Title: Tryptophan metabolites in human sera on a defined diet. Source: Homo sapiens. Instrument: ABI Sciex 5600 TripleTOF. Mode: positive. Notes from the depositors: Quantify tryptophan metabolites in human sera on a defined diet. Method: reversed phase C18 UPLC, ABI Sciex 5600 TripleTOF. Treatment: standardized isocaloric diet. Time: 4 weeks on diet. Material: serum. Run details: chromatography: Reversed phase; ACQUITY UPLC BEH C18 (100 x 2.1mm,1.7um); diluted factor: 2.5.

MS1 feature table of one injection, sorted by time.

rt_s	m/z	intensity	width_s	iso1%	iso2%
943	149.147	5.5e2	21	-	-
943	299.175	5.1e2	11	-	-
943	139.125	4.9e2	21	-	-
943	293.175	4.7e2	14	-	-
943	381.259	4.6e2	21	-	-
943	141.178	4.6e2	16	-	-
943	364.308	4.5e2	23	-	-
943	151.163	4.0e2	21	-	-
943	403.408	3.9e2	25	-	-
943	354.230	3.6e2	16	-	-
943	115.085	3.6e2	16	-	-
943	99.125	3.6e2	16	-	-
943	282.404	3.5e2	18	-	-
943	125.107	3.5e2	18	-	-
943	346.304	3.4e2	14	-	-
943	137.146	3.1e2	21	-	-
943	223.231	3.0e2	16	-	-
943	109.110	2.7e2	25	-	-
943	300.181	2.6e2	21	-	-
943	433.387	2.4e2	25	-	-
943	295.263	1.9e2	30	-	-
943	351.342	1.7e2	39	-	-
943	483.434	1.6e2	16	-	-
943	111.090	1.5e2	25	-	-
943	435.365	1.4e2	21	-	-
943	279.126	1.1e2	30	-	-
945	376.366	1.2e3	11	-	-
945	323.298	6.4e2	14	-	-
945	381.310	6.3e2	14	-	-
945	377.370	5.0e2	11	-	-
945	421.383	2.3e2	34	-	-
945	361.356	2.2e2	16	-	-
945	457.292	1.6e2	21	-	-
945	472.406	1.3e2	16	-	-
948	451.435	1.0e3	14	-	-
948	415.409	5.5e2	16	-	-
948	423.398	3.1e2	21	-	-
948	340.326	2.7e2	14	-	-
948	459.370	1.8e2	32	-	-
948	104.115	1.7e2	16	-	-
950	393.137	1.1e3	9	-	-
950	255.262	6.9e2	11	-	-
950	493.177	5.2e2	16	-	-
950	179.198	5.1e2	11	-	-
950	443.393	4.4e2	32	-	-
950	291.302	4.2e2	14	-	-
950	466.236	4.0e2	11	-	-
950	352.294	2.9e2	14	-	-
950	424.313	2.7e2	21	-	-
950	345.321	2.7e2	30	-	-
950	425.421	2.5e2	16	-	-
950	457.350	2.3e2	18	-	-
950	478.388	2.2e2	18	-	-
950	270.312	1.9e2	34	-	-
950	273.289	1.6e2	21	-	-
950	295.189	1.6e2	32	-	-
950	360.340	1.3e2	11	-	-
950	291.265	1.2e2	28	-	-
950	434.391	1.2e2	11	-	-
950	225.212	1.1e2	16	-	-
952	341.309	1.1e3	11	-	-
952	342.320	1.1e3	30	-	-
952	297.315	1.0e3	32	30	-
952	67.033	8.0e2	64	-	-
952	496.405	6.8e2	25	-	-
952	297.276	5.5e2	11	-	-
952	489.386	4.2e2	18	-	-
952	55.045	4.2e2	37	-	-
952	337.277	3.7e2	21	-	-
952	425.300	2.2e2	16	-	-
952	437.398	1.7e2	16	-	-
952	251.153	1.2e2	28	-	-
955	449.420	8.4e2	34	-	-
955	487.405	4.7e2	30	-	-
955	307.298	2.7e2	21	-	-
955	425.274	2.0e2	16	-	-
955	462.388	1.4e2	16	-	-
955	301.113	1.3e2	21	-	-
957	235.231	4.0e2	12	-	-
957	253.246	3.6e2	21	-	-
957	429.303	2.0e2	16	-	-
957	185.135	1.6e2	28	-	-
959	433.349	2.4e2	14	-	-
959	407.335	2.0e2	23	-	-
959	477.373	1.9e2	30	-	-
959	269.279	1.7e2	16	-	-
959	385.227	1.6e2	53	-	-
959	495.466	1.6e2	18	-	-
959	323.187	1.3e2	30	-	-
959	416.327	1.3e2	9	-	-
959	262.439	1.0e2	16	-	-
959	351.222	1.0e2	28	-	-
959	397.237	8.7e1	23	-	-
959	305.286	7.6e1	14	-	-
961	359.360	1.0e3	14	-	-
961	184.189	6.3e2	28	-	-
961	463.434	3.5e2	16	40	-
961	376.329	3.2e2	14	-	-
961	267.300	2.7e2	18	-	-
961	364.262	2.4e2	23	-	-
961	293.246	1.9e2	41	-	-
961	323.265	1.7e2	30	-	-
961	395.382	1.4e2	9	-	-
961	221.140	9.8e1	14	-	-
964	279.413	9.1e2	16	-	-
964	186.078	6.2e2	16	-	-
964	165.181	5.7e2	16	-	-
964	179.198	5.7e2	14	-	-
964	156.154	5.3e2	16	-	-
964	196.191	4.8e2	14	-	-
964	210.209	4.7e2	16	-	-
964	299.291	4.7e2	16	-	-
964	349.227	4.3e2	67	-	-
964	224.226	4.3e2	25	-	-
964	142.136	3.8e2	16	-	-
964	405.425	3.5e2	16	-	-
964	182.174	3.2e2	21	-	-
964	342.823	3.1e2	41	-	-
964	217.219	3.0e2	16	-	-
964	238.244	3.0e2	16	-	-
964	357.344	3.0e2	14	-	-
964	408.260	2.8e2	9	-	-
964	279.127	2.7e2	34	-	-
964	128.119	2.7e2	34	-	-
964	161.149	2.6e2	16	-	-
964	171.174	2.6e2	11	-	-
964	189.184	2.4e2	34	-	-
964	365.182	2.2e2	34	-	-
964	111.126	2.1e2	53	-	-
964	212.225	2.1e2	32	-	-
964	168.156	2.0e2	18	-	-
964	327.118	2.0e2	37	-	-
964	275.197	1.9e2	71	-	-
964	293.209	1.9e2	12	-	-
964	179.162	1.9e2	21	-	-
964	229.169	1.8e2	25	-	-
964	115.974	1.8e2	25	-	-
964	249.213	1.6e2	14	-	-
964	167.124	1.4e2	30	-	-
964	151.127	1.4e2	23	-	-
964	267.152	1.2e2	18	-	-
964	284.324	1.2e2	25	-	-
964	193.142	1.2e2	32	-	-
964	277.173	1.2e2	18	-	-
964	99.977	1.1e2	23	-	-
964	165.145	1.1e2	18	-	-
966	68.016	1.0e3	39	-	-
966	343.830	6.5e2	21	-	-
966	159.625	5.2e2	16	-	-
966	80.055	4.8e2	30	-	-
966	217.129	4.7e2	62	-	-
966	53.016	4.5e2	21	-	-
966	114.101	4.4e2	32	-	-
966	52.021	4.3e2	39	-	-
966	195.122	3.9e2	34	-	-
966	98.969	3.4e2	16	-	-
966	150.143	2.8e2	25	-	-
966	173.097	2.6e2	46	-	-
966	136.125	2.4e2	18	-	-
966	91.061	2.0e2	48	-	-
966	167.087	1.9e2	48	-	-
966	126.972	1.9e2	28	-	-
966	61.044	1.7e2	55	-	-
966	188.074	1.4e2	41	-	-
966	154.139	1.2e2	28	-	-
966	215.149	1.1e2	41	-	-
971	124.098	6.9e2	64	-	-
971	108.090	6.0e2	14	-	-
971	293.319	3.8e2	18	-	-
971	124.975	3.7e2	14	-	-
971	383.339	3.1e2	41	-	-
971	332.333	2.8e2	21	-	-
971	493.376	2.5e2	25	-	-
971	69.049	2.3e2	39	-	-
971	90.514	1.7e2	28	-	-
971	100.965	1.3e2	28	-	-
971	199.116	1.2e2	32	-	-
971	70.996	7.9e1	23	-	-
973	266.202	6.1e2	18	-	-
973	287.271	4.1e2	14	-	-
973	402.322	3.8e2	12	-	-
973	371.209	2.7e2	25	-	-
973	311.187	1.5e2	21	-	-
973	220.136	1.4e2	94	-	-
973	331.309	1.3e2	16	-	-
973	409.272	1.3e2	16	-	-
975	209.177	1.3e3	9	-	-
975	374.349	1.2e3	9	-	-
975	378.309	1.1e3	9	-	-
975	352.364	1.0e3	9	-	-
975	198.207	8.4e2	25	21	-
975	211.193	8.3e2	9	-	-
975	193.179	5.9e2	9	-	-
975	175.166	4.0e2	21	-	-
975	241.243	1.6e2	25	-	-
975	365.185	1.2e2	28	-	-
975	295.187	9.9e1	34	-	-
978	431.406	3.9e2	41	-	-
978	345.326	2.0e2	23	-	-
980	441.354	8.4e2	76	-	-
980	214.203	5.0e2	9	-	-
980	471.405	3.3e2	34	-	-
980	455.377	1.9e2	16	-	-
980	488.406	1.1e2	25	-	-
980	367.218	9.7e1	30	-	-
982	488.546	1.0e3	30	43	-
982	364.303	6.9e2	32	44	-
982	250.282	5.0e2	18	-	-
982	373.292	4.9e2	28	41	-
982	496.404	4.1e2	7	-	-
982	465.364	3.3e2	9	-	-
982	343.264	2.8e2	16	-	-
982	365.308	2.5e2	21	-	-
982	416.341	2.4e2	23	-	-
982	301.178	2.0e2	94	-	-
982	345.279	2.0e2	14	-	-
982	467.429	1.9e2	28	-	-
982	213.208	1.3e2	14	-	-
982	389.309	1.2e2	25	-	-
982	394.808	1.2e2	23	-	-
984	313.276	1.0e3	9	-	-
984	247.270	5.0e2	16	27	-
984	465.418	4.2e2	32	38	-
984	335.259	3.6e2	16	-	-
984	433.379	3.5e2	18	-	-
984	429.383	3.5e2	21	-	-
984	437.411	3.1e2	41	-	-
984	421.419	2.7e2	11	-	-
984	401.353	1.6e2	9	-	-
984	227.226	1.5e2	11	-	-
984	143.121	9.4e1	23	-	-
984	273.200	9.3e1	23	-	-
984	195.195	7.9e1	28	-	-
987	338.319	1.0e3	7	-	-
987	375.337	6.1e2	11	33	-
987	431.337	4.2e2	16	-	-
987	409.320	4.1e2	23	-	-
987	374.291	2.8e2	28	-	-
987	473.420	2.8e2	21	-	-
987	463.443	2.3e2	14	-	-
987	417.352	2.3e2	34	-	-
987	371.147	2.3e2	51	-	-
987	419.404	2.2e2	21	-	-
987	315.295	2.0e2	37	-	-
987	406.842	1.9e2	9	-	-
987	445.174	1.9e2	14	-	-
987	451.397	1.6e2	23	-	-
987	185.173	1.6e2	11	-	-
987	257.278	1.5e2	16	-	-
987	393.806	1.5e2	32	-	-
987	269.170	1.5e2	9	-	-
987	255.261	1.4e2	30	-	-
987	353.200	1.4e2	37	-	-
987	389.391	1.3e2	32	-	-
987	259.221	1.2e2	16	-	-
989	165.144	1.1e3	9	14	-
989	170.172	9.0e2	7	-	-
989	396.300	7.9e2	9	29	-
989	147.131	6.9e2	9	-	-
989	153.142	5.3e2	9	-	-
989	121.112	3.5e2	9	-	-
989	322.316	3.3e2	9	-	-
989	324.329	2.5e2	9	-	-
989	256.259	1.9e2	18	-	-
989	186.169	1.8e2	16	-	-
989	438.291	1.3e2	16	-	-
989	347.339	1.2e2	18	-	-
989	234.117	1.0e2	18	-	-
989	225.208	9.4e1	34	-	-
989	254.242	8.3e1	9	-	-
991	268.295	1.0e3	11	-	-
991	242.238	9.7e2	9	-	-
991	240.223	5.1e2	11	-	-
991	430.373	3.6e2	23	36	-
991	425.346	1.3e2	25	-	-
994	326.345	9.2e2	14	-	-
994	419.366	8.0e2	44	-	-
994	385.357	4.0e2	18	-	-
994	367.381	3.1e2	16	-	-
994	348.330	3.0e2	18	-	-
994	371.275	2.7e2	23	-	-
994	395.325	2.7e2	32	-	-
994	308.285	2.3e2	30	-	-
994	357.345	2.0e2	25	-	-
994	457.415	2.0e2	21	-	-
994	479.397	1.9e2	32	-	-
994	439.400	1.4e2	23	-	-
994	457.372	1.4e2	18	-	-
994	296.292	1.3e2	46	-	-
994	363.329	1.3e2	39	-	-
994	294.271	1.2e2	18	-	-
994	494.418	1.2e2	18	-	-
996	222.206	8.6e2	9	-	-
996	211.193	7.3e2	9	-	-
996	482.468	7.1e2	16	38	-
996	311.293	4.8e2	14	-	-
996	320.298	4.7e2	14	-	-
996	191.163	3.7e2	7	-	-
996	391.233	3.6e2	11	-	-
996	208.193	3.1e2	7	-	-
996	283.208	2.4e2	18	-	-
996	394.403	1.7e2	14	-	-
996	219.235	1.6e2	14	-	-
996	296.296	1.5e2	74	-	-
996	477.416	1.4e2	32	-	-
996	361.372	1.0e2	14	-	-
996	242.312	1.0e2	37	-	-
998	243.239	1.3e3	9	-	-
998	323.235	1.0e3	9	24	-
998	209.177	1.0e3	14	-	-
998	301.250	1.0e3	14	-	-
998	223.195	7.6e2	12	-	-
998	123.128	6.8e2	9	-	-
998	137.146	5.5e2	11	-	-
998	109.111	5.2e2	9	-	-
998	405.350	4.6e2	9	-	-
998	317.217	3.9e2	14	-	-
998	179.162	3.9e2	11	-	-
998	195.158	3.8e2	9	-	-
998	95.093	3.7e2	18	-	-
998	151.163	3.6e2	11	-	-
998	237.212	3.5e2	14	-	-
998	377.376	3.4e2	14	-	-
998	367.281	3.3e2	32	-	-
998	197.175	3.1e2	16	-	-
998	332.185	2.9e2	16	-	-
998	313.182	2.8e2	34	-	-
998	169.140	2.7e2	12	-	-
998	151.127	2.1e2	18	-	-
998	205.182	1.9e2	14	-	-
998	97.109	1.6e2	14	-	-
998	187.167	1.5e2	9	-	-
998	417.292	1.5e2	25	-	-
998	164.162	1.1e2	34	-	-
998	167.123	9.8e1	14	-	-
1001	491.433	1.2e3	16	37	-
1001	257.205	9.3e2	11	-	-
1001	236.264	6.1e2	21	-	-
1001	366.282	5.9e2	18	46	-
1001	361.342	5.7e2	23	26	-
1001	481.410	5.3e2	14	-	-
1001	321.354	4.4e2	21	23	-
1001	467.432	3.8e2	21	-	-
1001	264.299	3.8e2	21	-	-
1001	352.260	3.7e2	9	-	-
1001	472.510	3.0e2	14	-	-
1001	433.422	2.7e2	30	-	-
1001	356.285	2.3e2	14	-	-
1001	301.277	1.7e2	25	-	-
1001	433.348	1.3e2	18	-	-
1003	427.300	1.1e3	9	27	-
1003	384.381	1.1e3	7	-	-
1003	336.366	9.8e2	16	26	-
1003	214.203	9.3e2	9	-	-
1003	321.318	7.1e2	21	-	-
1003	481.375	5.0e2	14	47	-
1003	421.411	4.9e2	14	-	-
1003	360.367	4.8e2	23	-	-
1003	386.798	3.5e2	18	-	-
1003	451.434	3.4e2	28	-	-
1003	438.433	3.2e2	16	-	-
1003	420.369	2.6e2	18	-	-
1003	407.440	2.5e2	18	-	-
1003	387.800	2.3e2	25	-	-
1003	425.450	2.0e2	9	-	-
1003	388.302	1.9e2	39	-	-
1003	69.998	1.8e2	64	-	-
1003	351.345	1.5e2	30	-	-
1003	386.362	1.1e2	21	-	-
1005	344.329	2.3e2	34	-	-
1005	194.139	1.5e2	18	-	-
1007	465.417	8.3e2	7	-	-
1007	425.416	6.2e2	18	-	-
1007	407.402	4.5e2	16	-	-
1007	361.844	2.1e2	30	-	-
1007	171.118	1.2e2	55	-	-
1010	267.152	9.6e1	41	-	-
1012	340.325	7.0e2	9	-	-
1012	340.258	4.9e2	12	-	-
1014	194.171	1.2e3	9	-	-
1014	165.144	1.1e3	14	-	-
1014	153.143	6.6e2	9	-	-
1014	341.207	6.5e2	9	-	-
1014	135.129	6.1e2	9	-	-
1014	306.313	4.5e2	7	-	-
1014	147.624	4.5e2	7	-	-
1014	178.141	3.8e2	9	-	-
1017	367.234	1.0e3	9	-	-
1017	237.248	7.9e2	12	-	-
1017	207.197	7.7e2	9	-	-
1017	181.141	5.3e2	9	-	-
1017	355.832	5.0e2	34	-	-
1017	277.247	5.0e2	18	-	-
1017	189.183	4.1e2	9	-	-
1017	147.131	4.1e2	14	-	-
1017	317.245	3.7e2	18	-	-
1017	357.191	3.3e2	48	-	-
1017	225.210	2.7e2	16	-	-
1017	359.340	2.1e2	44	-	-
1017	493.452	1.9e2	18	-	-
